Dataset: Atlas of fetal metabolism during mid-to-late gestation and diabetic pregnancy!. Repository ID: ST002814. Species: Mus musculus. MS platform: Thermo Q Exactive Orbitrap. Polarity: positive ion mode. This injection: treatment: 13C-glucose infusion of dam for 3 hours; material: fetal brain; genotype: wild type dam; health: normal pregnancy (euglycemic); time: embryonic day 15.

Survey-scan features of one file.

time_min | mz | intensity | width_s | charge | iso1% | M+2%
26.33 | 148.0963 | 4.2e3 | 36 | - | - | -
26.33 | 268.1029 | 3.8e3 | 28 | - | - | -
26.33 | 136.1118 | 3.7e3 | 35 | - | - | -
26.38 | 224.1276 | 3.9e3 | 42 | - | - | -
26.38 | 139.0861 | 3.9e3 | 64 | - | - | -
26.50 | 171.0876 | 1.0e4 | 124 | - | - | -
26.50 | 201.1479 | 3.5e3 | 36 | - | - | -
26.56 | 212.0539 | 1.1e4 | 56 | - | - | -
26.56 | 212.1170 | 7.1e3 | 42 | - | - | -
26.56 | 200.2366 | 7.1e3 | 110 | - | - | -
26.56 | 268.1532 | 5.0e3 | 204 | - | - | -
26.62 | 212.0155 | 2.5e4 | 21 | - | - | -
26.62 | 212.0746 | 7.5e3 | 28 | - | - | -
26.62 | 327.0766 | 5.7e3 | 46 | - | - | -
26.62 | 239.2359 | 5.0e3 | 21 | - | - | -
26.62 | 213.1950 | 4.8e3 | 49 | - | - | -
26.62 | 153.0503 | 4.4e3 | 49 | - | - | -
26.62 | 251.1266 | 4.4e3 | 204 | - | - | -
26.68 | 212.1774 | 4.1e4 | 25 | - | - | -
26.68 | 214.2160 | 6.6e3 | 56 | - | - | -
26.68 | 212.0706 | 5.5e3 | 96 | - | - | -
26.74 | 186.2212 | 3.5e4 | 178 | - | - | -
26.74 | 174.1847 | 5.1e3 | 39 | - | - | -
26.74 | 190.1159 | 4.4e3 | 24 | - | - | -
26.80 | 212.1270 | 4.2e4 | 56 | - | - | -
26.80 | 158.1899 | 3.2e4 | 70 | - | - | -
26.80 | 324.1428 | 4.3e3 | 226 | - | - | -
26.80 | 333.1880 | 3.7e3 | 28 | - | - | -
26.85 | 181.1217 | 4.4e3 | 254 | - | - | -
26.91 | 199.0962 | 4.2e3 | 53 | - | - | -
26.97 | 212.1387 | 7.7e3 | 28 | - | - | -
27.03 | 157.1332 | 4.5e3 | 102 | - | - | -
27.09 | 212.1748 | 5.0e4 | 39 | - | - | -
27.09 | 212.0718 | 7.8e3 | 28 | - | - | -
27.09 | 171.1198 | 7.5e3 | 53 | - | - | -
27.09 | 187.2243 | 5.2e3 | 88 | - | - | -
27.09 | 136.1118 | 3.9e3 | 46 | - | - | -
27.14 | 212.0595 | 3.8e4 | 67 | - | - | -
27.20 | 104.0593 | 5.6e3 | 92 | - | - | -
27.26 | 198.1485 | 3.6e3 | 52 | - | - | -
27.32 | 212.1289 | 4.3e4 | 18 | - | - | -
27.32 | 241.2156 | 4.3e3 | 73 | - | - | -
27.38 | 171.1731 | 1.1e4 | 28 | - | - | -
27.38 | 150.0909 | 5.3e3 | 217 | - | - | -
27.38 | 161.1168 | 4.1e3 | 145 | - | - | -
27.44 | 229.1259 | 4.0e3 | 45 | - | - | -
27.44 | 309.1796 | 3.6e3 | 25 | - | - | -
27.50 | 212.0142 | 4.9e4 | 28 | - | - | -
27.56 | 208.9341 | 4.5e3 | 92 | - | - | -
27.56 | 285.1795 | 3.9e3 | 35 | - | - | -
27.73 | 112.0506 | 4.2e3 | 32 | - | - | -
